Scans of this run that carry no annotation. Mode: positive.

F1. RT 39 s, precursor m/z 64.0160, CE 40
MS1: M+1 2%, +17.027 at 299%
>70% | 59.2041, 54.5554

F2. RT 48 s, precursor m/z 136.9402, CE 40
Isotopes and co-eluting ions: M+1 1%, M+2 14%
>70% | 64.5048, 91.4975, 122.8789, 73.4911, 58.2945, 61.3324, 76.3146

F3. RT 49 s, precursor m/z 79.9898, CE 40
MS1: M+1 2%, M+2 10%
>70% | 63.2325, 74.6937

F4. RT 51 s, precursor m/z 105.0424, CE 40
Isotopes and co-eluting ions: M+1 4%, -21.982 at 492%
>70% | 64.0159
30-70% | 90.3132
10-30% | 61.1366, 101.2785, 56.1605, 54.5065, 64.6884

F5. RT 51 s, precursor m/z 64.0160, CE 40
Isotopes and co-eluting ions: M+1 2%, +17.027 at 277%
>70% | 51.0006

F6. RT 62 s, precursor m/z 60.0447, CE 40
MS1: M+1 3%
>70% | 55.3073

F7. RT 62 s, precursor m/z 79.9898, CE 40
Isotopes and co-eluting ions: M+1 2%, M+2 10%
>70% | 63.4488, 69.8700, 69.3637, 64.9083, 55.1237, 50.5511

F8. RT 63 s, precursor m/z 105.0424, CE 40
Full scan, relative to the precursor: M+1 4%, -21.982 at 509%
>70% | 64.0162
30-70% | 80.7263, 76.8569, 88.1320, 83.3081, 71.4687, 90.5302, 74.8671

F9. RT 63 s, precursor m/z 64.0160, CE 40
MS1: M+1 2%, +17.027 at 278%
>70% | 56.3014

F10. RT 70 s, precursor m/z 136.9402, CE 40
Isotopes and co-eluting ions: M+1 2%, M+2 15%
>70% | 85.1871, 87.7957, 129.9791, 99.1754, 80.4820, 52.6979, 79.2687
30-70% | 50.1623, 57.4769

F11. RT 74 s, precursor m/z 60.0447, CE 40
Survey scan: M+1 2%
>70% | 59.1897

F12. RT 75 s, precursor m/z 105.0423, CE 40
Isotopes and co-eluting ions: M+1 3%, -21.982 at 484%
>70% | 64.0159
30-70% | 89.3247, 75.0026, 61.6905, 74.9458, 54.7454, 65.3403, 62.4864, 56.2393

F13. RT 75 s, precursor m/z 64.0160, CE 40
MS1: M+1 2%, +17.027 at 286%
>70% | 51.0350, 55.0987, 57.2961, 50.9019

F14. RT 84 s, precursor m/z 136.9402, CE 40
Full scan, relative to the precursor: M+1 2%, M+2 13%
>70% | 89.0478, 56.9144

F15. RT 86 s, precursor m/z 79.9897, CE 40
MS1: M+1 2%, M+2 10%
>70% | 74.3990, 66.1565, 72.4793

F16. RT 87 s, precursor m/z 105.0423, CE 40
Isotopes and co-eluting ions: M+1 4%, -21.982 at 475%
>70% | 64.0160
30-70% | 93.8439, 94.3573, 61.8777, 90.5327, 61.4326, 80.7113, 90.7052, 73.1577, 65.0294

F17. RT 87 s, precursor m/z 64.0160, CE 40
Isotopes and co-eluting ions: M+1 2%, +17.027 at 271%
>70% | 51.2090, 56.7163

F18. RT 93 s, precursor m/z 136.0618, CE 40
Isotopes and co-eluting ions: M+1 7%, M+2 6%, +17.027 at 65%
>70% | 136.0619
<10% | 100.2564

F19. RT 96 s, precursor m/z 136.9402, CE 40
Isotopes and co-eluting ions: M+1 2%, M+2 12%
>70% | 88.1600, 103.4279, 73.6775, 60.4453, 70.3197

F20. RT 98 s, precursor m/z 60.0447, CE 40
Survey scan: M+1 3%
>70% | 54.5576

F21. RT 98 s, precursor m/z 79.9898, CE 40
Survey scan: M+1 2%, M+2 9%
>70% | 70.0858, 73.5008, 53.2191

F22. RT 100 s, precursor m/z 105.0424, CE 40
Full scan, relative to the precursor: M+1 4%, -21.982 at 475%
>70% | 64.0160
30-70% | 94.7130, 61.3050

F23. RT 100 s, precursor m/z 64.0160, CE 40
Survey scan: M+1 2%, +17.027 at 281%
>70% | 60.1742, 55.7298, 57.0234, 59.6510, 57.5960, 61.0020, 52.2666, 53.5350, 53.2629, 50.0510, 57.0205, 56.5634, 51.2713, 50.3420

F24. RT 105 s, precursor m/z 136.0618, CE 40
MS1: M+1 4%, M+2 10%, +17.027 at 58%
>70% | 136.0619
<10% | 60.9822

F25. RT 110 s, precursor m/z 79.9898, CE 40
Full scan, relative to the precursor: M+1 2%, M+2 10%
>70% | 65.5342, 70.5517

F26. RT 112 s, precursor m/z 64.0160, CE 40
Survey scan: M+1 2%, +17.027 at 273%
>70% | 51.8656, 62.4038, 51.9598, 51.9297, 53.4281

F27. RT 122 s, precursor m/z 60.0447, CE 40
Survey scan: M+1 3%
>70% | 52.0921

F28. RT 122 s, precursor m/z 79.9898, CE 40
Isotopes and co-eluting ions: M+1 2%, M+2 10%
>70% | 67.0853, 52.5633, 53.8895, 55.6642, 61.8010, 57.3112

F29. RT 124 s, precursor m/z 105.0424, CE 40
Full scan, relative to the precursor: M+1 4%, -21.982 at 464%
>70% | 64.0160
30-70% | 90.0525
10-30% | 51.1769

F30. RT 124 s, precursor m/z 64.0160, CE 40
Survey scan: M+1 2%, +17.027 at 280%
>70% | 53.4209, 58.0885, 54.1550, 58.1102, 61.2378, 56.0765, 50.0654, 51.1089, 61.7471, 54.4542, 61.2644
30-70% | 50.1836

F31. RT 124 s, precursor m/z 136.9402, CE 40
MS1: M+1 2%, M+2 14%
>70% | 57.1836, 55.1140

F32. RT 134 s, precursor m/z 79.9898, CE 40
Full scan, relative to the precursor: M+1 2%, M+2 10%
>70% | 55.2742, 65.7936, 58.4539, 77.0615, 68.3788, 51.7225

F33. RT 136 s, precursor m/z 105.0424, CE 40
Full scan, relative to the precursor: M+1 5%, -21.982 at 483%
>70% | 64.0159
30-70% | 91.7450, 103.3439, 78.3759, 101.9410, 81.3901, 60.4856, 64.1494, 68.1680, 72.7611

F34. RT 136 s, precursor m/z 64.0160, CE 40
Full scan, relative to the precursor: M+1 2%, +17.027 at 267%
>70% | 53.2848, 60.7963, 59.2882, 60.8643, 57.3303, 59.0930, 57.3196, 56.0606, 56.1849, 60.5919, 59.9641, 55.6544, 52.2624, 53.9694

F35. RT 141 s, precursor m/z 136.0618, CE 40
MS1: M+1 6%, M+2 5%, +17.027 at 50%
>70% | 136.0618
<10% | 109.0759

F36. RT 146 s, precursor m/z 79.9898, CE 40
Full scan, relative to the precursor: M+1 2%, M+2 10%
>70% | 60.0054, 52.3685, 51.9935, 60.5367, 57.9531

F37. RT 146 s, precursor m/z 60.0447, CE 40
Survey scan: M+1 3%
>70% | 57.3050

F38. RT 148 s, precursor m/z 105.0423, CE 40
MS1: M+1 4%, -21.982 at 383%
>70% | 64.0159
30-70% | 88.7638, 73.0628
10-30% | 71.8029, 50.7179

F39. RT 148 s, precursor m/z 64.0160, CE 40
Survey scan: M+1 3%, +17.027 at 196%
>70% | 52.3777, 54.1246

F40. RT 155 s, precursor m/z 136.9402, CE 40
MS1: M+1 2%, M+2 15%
>70% | 75.5616, 60.1901, 78.8009, 87.3300, 55.2970, 65.2458, 52.8658, 71.2785

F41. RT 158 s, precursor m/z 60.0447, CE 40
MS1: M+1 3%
>70% | 55.9414

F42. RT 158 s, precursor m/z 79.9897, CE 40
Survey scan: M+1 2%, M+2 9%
>70% | 61.7382, 69.8819, 65.2253, 69.9287

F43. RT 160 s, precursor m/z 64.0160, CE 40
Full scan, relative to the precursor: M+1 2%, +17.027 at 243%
>70% | 57.7790, 55.6594

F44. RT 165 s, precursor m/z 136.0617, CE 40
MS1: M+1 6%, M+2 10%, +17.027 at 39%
>70% | 136.0618
<10% | 52.0580

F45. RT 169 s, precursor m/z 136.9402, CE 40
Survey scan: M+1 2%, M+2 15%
>70% | 86.8015, 126.4041, 64.1204, 59.9055, 59.2333, 67.1059, 68.3562, 54.7139

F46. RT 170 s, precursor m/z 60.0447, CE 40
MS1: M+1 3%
>70% | 57.4753

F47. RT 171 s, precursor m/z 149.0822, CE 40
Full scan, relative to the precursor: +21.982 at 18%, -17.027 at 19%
>70% | 149.0821
30-70% | 108.0447
10-30% | 126.0547, 68.0556

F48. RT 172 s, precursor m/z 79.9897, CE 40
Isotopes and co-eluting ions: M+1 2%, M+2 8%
>70% | 65.4985, 72.5438, 61.3105

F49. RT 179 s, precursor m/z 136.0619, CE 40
>70% | 136.0618
<10% | 53.0592

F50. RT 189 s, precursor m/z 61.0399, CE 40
>70% | 61.0398, 61.0480
30-70% | 61.0287

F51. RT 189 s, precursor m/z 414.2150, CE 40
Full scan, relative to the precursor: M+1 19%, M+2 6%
>70% | 414.2121
10-30% | 102.9739, 341.3201

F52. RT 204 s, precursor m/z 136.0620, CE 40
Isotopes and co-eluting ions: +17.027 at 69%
>70% | 136.0618
<10% | 59.9089

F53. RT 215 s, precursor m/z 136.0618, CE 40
>70% | 136.0619
10-30% | 136.0856
<10% | 136.0216, 136.1120

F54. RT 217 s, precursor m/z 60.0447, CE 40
>70% | 55.7293

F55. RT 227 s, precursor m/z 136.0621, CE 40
>70% | 136.0619
<10% | 109.0758

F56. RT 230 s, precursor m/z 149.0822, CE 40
>70% | 149.0823
10-30% | 57.0754

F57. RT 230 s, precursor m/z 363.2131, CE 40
>70% | 219.1746, 290.2111, 95.0855, 123.1171, 59.0606
30-70% | 81.0700, 69.0699, 115.0751, 58.0653, 83.0854, 149.0618, 210.8283, 105.0697, 180.8329

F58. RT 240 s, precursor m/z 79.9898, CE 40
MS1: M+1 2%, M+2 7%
>70% | 75.2417, 72.0976, 56.3370

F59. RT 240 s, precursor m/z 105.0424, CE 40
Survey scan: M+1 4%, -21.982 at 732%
>70% | 64.0160
10-30% | 62.0602, 54.7108, 55.8225

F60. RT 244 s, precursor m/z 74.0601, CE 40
>70% | 58.0654
30-70% | 71.7061, 67.3832, 53.9400

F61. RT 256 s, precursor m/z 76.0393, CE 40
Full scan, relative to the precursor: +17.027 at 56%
>70% | 58.0654
10-30% | 55.3129, 56.3467

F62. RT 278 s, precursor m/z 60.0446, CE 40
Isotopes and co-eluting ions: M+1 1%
>70% | 58.5549, 60.4273

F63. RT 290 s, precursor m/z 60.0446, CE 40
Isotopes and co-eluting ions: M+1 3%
>70% | 57.5083

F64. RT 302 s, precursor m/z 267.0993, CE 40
>70% | 136.0619
<10% | 59.0494, 201.0480, 180.9741

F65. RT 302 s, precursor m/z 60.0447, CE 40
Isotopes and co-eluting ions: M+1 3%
>70% | 54.8377, 54.6090, 53.9013, 57.6851

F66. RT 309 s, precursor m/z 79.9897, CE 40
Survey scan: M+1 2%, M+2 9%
>70% | 74.7153, 77.9548

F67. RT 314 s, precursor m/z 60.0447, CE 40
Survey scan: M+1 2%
>70% | 57.5292, 51.3925, 50.5934, 53.8233

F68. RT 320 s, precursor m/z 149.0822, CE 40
>70% | 149.0820
10-30% | 108.0446, 90.0388, 136.0090

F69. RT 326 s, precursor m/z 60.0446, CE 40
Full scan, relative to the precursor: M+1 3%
>70% | 51.6411

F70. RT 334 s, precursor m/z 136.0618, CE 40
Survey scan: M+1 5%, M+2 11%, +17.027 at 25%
>70% | 136.0619
<10% | 64.9536

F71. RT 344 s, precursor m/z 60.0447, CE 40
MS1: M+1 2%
>70% | 56.1052

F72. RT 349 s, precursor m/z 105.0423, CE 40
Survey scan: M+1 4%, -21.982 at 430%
>70% | 64.0160
10-30% | 91.4619, 71.3178, 51.6954

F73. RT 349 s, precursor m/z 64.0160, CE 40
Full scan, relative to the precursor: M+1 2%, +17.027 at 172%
>70% | 59.8517, 53.0579, 53.6509, 53.6485

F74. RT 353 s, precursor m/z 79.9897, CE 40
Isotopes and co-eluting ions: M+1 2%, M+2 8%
>70% | 70.5220, 76.9149, 78.0990, 61.0066, 67.7814

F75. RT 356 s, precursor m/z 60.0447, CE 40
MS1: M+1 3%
>70% | 51.8179

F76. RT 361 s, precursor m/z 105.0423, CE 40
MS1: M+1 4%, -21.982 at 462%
>70% | 64.0159
10-30% | 80.0922, 57.6947, 51.5559, 77.8407, 67.9421

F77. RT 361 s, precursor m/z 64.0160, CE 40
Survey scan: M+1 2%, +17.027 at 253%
>70% | 50.4188

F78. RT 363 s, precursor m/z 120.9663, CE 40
>70% | 109.0961, 91.9659

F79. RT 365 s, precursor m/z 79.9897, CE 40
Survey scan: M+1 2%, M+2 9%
>70% | 67.4081

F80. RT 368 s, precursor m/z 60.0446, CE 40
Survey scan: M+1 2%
>70% | 53.5072, 50.7205

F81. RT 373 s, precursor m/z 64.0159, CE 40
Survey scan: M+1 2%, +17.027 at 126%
>70% | 59.7703, 58.9970, 59.3586

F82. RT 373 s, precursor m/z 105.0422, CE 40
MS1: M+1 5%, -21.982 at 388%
>70% | 64.0160
10-30% | 66.7177, 56.6297

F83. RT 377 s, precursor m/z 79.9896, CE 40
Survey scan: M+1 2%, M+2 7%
>70% | 54.5772, 54.1151, 53.5285, 58.4180

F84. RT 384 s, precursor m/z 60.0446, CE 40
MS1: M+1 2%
>70% | 53.4759, 54.7101

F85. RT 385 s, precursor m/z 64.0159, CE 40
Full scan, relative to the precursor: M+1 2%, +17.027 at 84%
>70% | 63.4345

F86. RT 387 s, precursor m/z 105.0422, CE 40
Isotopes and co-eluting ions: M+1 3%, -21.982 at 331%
>70% | 64.0160
10-30% | 76.6663, 82.2686, 102.8134, 56.4921

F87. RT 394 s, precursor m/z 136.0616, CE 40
>70% | 136.0619
<10% | 91.0543

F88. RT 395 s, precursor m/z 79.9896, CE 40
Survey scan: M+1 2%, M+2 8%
>70% | 57.8823, 71.3082, 71.0759, 61.2135, 50.6439, 55.1289

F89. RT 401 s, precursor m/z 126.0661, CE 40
>70% | 126.0663, 108.0445
<10% | 51.9055

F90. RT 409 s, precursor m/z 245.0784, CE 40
>70% | 102.9684, 112.8958
30-70% | 120.9790, 129.9536, 121.1194

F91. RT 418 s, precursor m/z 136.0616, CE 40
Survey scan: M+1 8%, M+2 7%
>70% | 136.0619
<10% | 91.0542

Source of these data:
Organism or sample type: Mus musculus
Acquired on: Thermo Q Exactive Plus Orbitrap
This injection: genotype: wild type; treatment: untreated; material: bone marrow-derived macrophages; chromatography: HILIC; XBridge Amide (100 x 4.6mm, 3.5um)
Dataset: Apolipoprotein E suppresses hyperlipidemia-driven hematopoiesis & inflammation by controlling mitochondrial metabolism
